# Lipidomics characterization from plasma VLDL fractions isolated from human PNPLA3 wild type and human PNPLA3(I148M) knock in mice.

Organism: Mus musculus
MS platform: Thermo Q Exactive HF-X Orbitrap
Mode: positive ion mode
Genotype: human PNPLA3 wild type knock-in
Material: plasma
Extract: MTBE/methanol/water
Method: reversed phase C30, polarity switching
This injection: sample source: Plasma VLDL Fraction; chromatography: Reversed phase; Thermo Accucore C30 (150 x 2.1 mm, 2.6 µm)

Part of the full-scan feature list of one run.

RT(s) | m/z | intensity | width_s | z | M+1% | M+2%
1352 | 281.122 | 3.4e5 | 257 | - | - | -
1352 | 551.241 | 3.0e5 | 87 | - | - | -
1352 | 577.569 | 1.7e5 | 31 | - | - | -
1352 | 440.314 | 1.7e5 | 8 | - | - | -
1352 | 365.155 | 1.5e5 | 19 | - | - | -
1352 | 444.186 | 1.5e5 | 4 | - | - | -
1352 | 798.721 | 1.5e5 | 10 | - | - | -
1352 | 252.181 | 1.4e5 | 16 | - | - | -
1352 | 242.125 | 1.3e5 | 5 | - | - | -
1353 | 409.198 | 2.5e5 | 85 | - | - | -
1353 | 829.799 | 1.8e5 | 23 | - | - | -
1353 | 304.121 | 1.4e5 | 21 | - | - | -
1354 | 365.192 | 1.7e5 | 16 | - | - | -
1354 | 255.218 | 1.5e5 | 11 | - | - | -
1354 | 392.313 | 3.9e5 | 205 | - | - | -
1354 | 770.689 | 2.9e5 | 62 | - | - | -
1354 | 791.690 | 1.9e5 | 131 | - | - | -
1354 | 216.159 | 1.4e5 | 21 | - | - | -
1355 | 787.687 | 2.2e5 | 12 | - | - | -
1355 | 210.085 | 1.7e5 | 11 | - | - | -
1355 | 254.161 | 1.6e5 | 4 | - | - | -
1356 | 215.175 | 2.1e5 | 65 | - | - | -
1356 | 740.578 | 1.8e5 | 17 | - | - | -
1356 | 329.193 | 1.8e5 | 85 | - | - | -
1356 | 769.693 | 1.7e5 | 17 | - | - | -
1356 | 549.482 | 1.5e5 | 5 | - | - | -
1357 | 965.036 | 2.6e5 | 36 | - | - | -
1357 | 1126.121 | 2.2e5 | 47 | - | - | -
1357 | 325.260 | 1.6e5 | 13 | - | - | -
1357 | 645.665 | 1.5e5 | 7 | - | - | -
1357 | 440.385 | 1.0e5 | 5 | - | - | -
1358 | 320.256 | 2.0e5 | 87 | - | - | -
1358 | 301.126 | 1.7e5 | 20 | - | - | -
1358 | 220.106 | 1.5e5 | 16 | - | - | -
1358 | 378.321 | 1.4e5 | 4 | - | - | -
1358 | 294.228 | 1.2e5 | 9 | - | - | -
1359 | 272.155 | 3.5e5 | 309 | - | - | -
1359 | 437.193 | 2.5e5 | 90 | - | - | -
1359 | 357.152 | 1.7e5 | 7 | - | - | -
1359 | 744.675 | 1.6e5 | 5 | - | - | -
1359 | 735.638 | 1.4e5 | 4 | - | - | -
1359 | 235.117 | 1.4e5 | 9 | - | - | -
1359 | 352.246 | 1.3e5 | 5 | - | - | -
1360 | 207.085 | 3.7e5 | 92 | - | - | -
1360 | 483.272 | 2.3e5 | 60 | - | - | -
1360 | 701.729 | 1.7e5 | 19 | - | - | -
1360 | 278.160 | 1.6e5 | 27 | - | - | -
1360 | 275.147 | 1.6e5 | 6 | - | - | -
1360 | 591.565 | 1.4e5 | 6 | - | - | -
1360 | 335.219 | 1.3e5 | 27 | - | - | -
1360 | 311.208 | 1.1e5 | 7 | - | - | -
1361 | 360.324 | 1.7e5 | 57 | - | - | -
1361 | 304.121 | 1.5e5 | 5 | - | - | -
1361 | 248.112 | 1.4e5 | 18 | - | - | -
1361 | 1049.130 | 2.0e5 | 35 | - | - | -
1362 | 785.688 | 3.3e5 | 71 | - | - | -
1362 | 390.298 | 2.7e5 | 86 | - | - | -
1362 | 327.178 | 1.8e5 | 12 | - | - | -
1364 | 240.108 | 1.9e5 | 20 | - | - | -
1364 | 212.176 | 1.8e5 | 17 | - | - | -
1364 | 432.238 | 1.7e5 | 42 | - | - | -
1364 | 256.227 | 1.7e5 | 7 | - | - | -
1364 | 310.310 | 1.6e5 | 12 | - | - | -
1364 | 288.130 | 1.6e5 | 11 | - | - | -
1364 | 255.218 | 1.5e5 | 9 | - | - | -
1364 | 245.136 | 1.3e5 | 5 | - | - | -
1365 | 261.242 | 3.7e5 | 10 | - | - | -
1365 | 209.154 | 3.6e5 | 44 | - | - | -
1365 | 719.650 | 3.5e5 | 11 | - | - | -
1365 | 294.155 | 3.3e5 | 15 | - | - | -
1365 | 968.884 | 3.1e5 | 103 | 1 | 52 | -
1365 | 371.102 | 2.8e5 | 10 | - | - | -
1365 | 420.332 | 2.6e5 | 10 | - | - | -
1365 | 222.171 | 2.5e5 | 22 | - | - | -
1365 | 638.628 | 2.4e5 | 83 | - | - | -
1365 | 477.478 | 2.3e5 | 64 | - | - | -
1365 | 668.618 | 2.1e5 | 96 | - | - | -
1365 | 207.149 | 2.0e5 | 74 | - | - | -
1365 | 453.325 | 2.0e5 | 115 | - | - | -
1365 | 212.195 | 1.8e5 | 8 | - | - | -
1365 | 211.096 | 1.8e5 | 18 | - | - | -
1365 | 593.568 | 1.8e5 | 8 | - | - | -
1365 | 226.155 | 1.4e5 | 6 | - | - | -
1366 | 338.217 | 3.7e5 | 11 | - | - | -
1366 | 332.149 | 3.7e5 | 9 | - | - | -
1366 | 219.086 | 3.2e5 | 11 | - | - | -
1366 | 360.180 | 2.9e5 | 7 | - | - | -
1366 | 245.226 | 2.7e5 | 4 | - | - | -
1366 | 361.033 | 2.6e5 | 8 | - | - | -
1366 | 307.249 | 2.3e5 | 248 | - | - | -
1366 | 420.346 | 2.3e5 | 4 | - | - | -
1366 | 509.474 | 2.2e5 | 20 | - | - | -
1366 | 450.336 | 2.2e5 | 5 | - | - | -
1366 | 212.139 | 2.1e5 | 8 | - | - | -
1366 | 201.076 | 2.0e5 | 5 | - | - | -
1366 | 208.170 | 1.9e5 | 5 | - | - | -
1366 | 537.506 | 1.9e5 | 12 | - | - | -
1366 | 213.171 | 1.7e5 | 17 | - | - | -
1366 | 773.786 | 1.7e5 | 14 | - | - | -
1366 | 212.159 | 1.7e5 | 6 | - | - | -
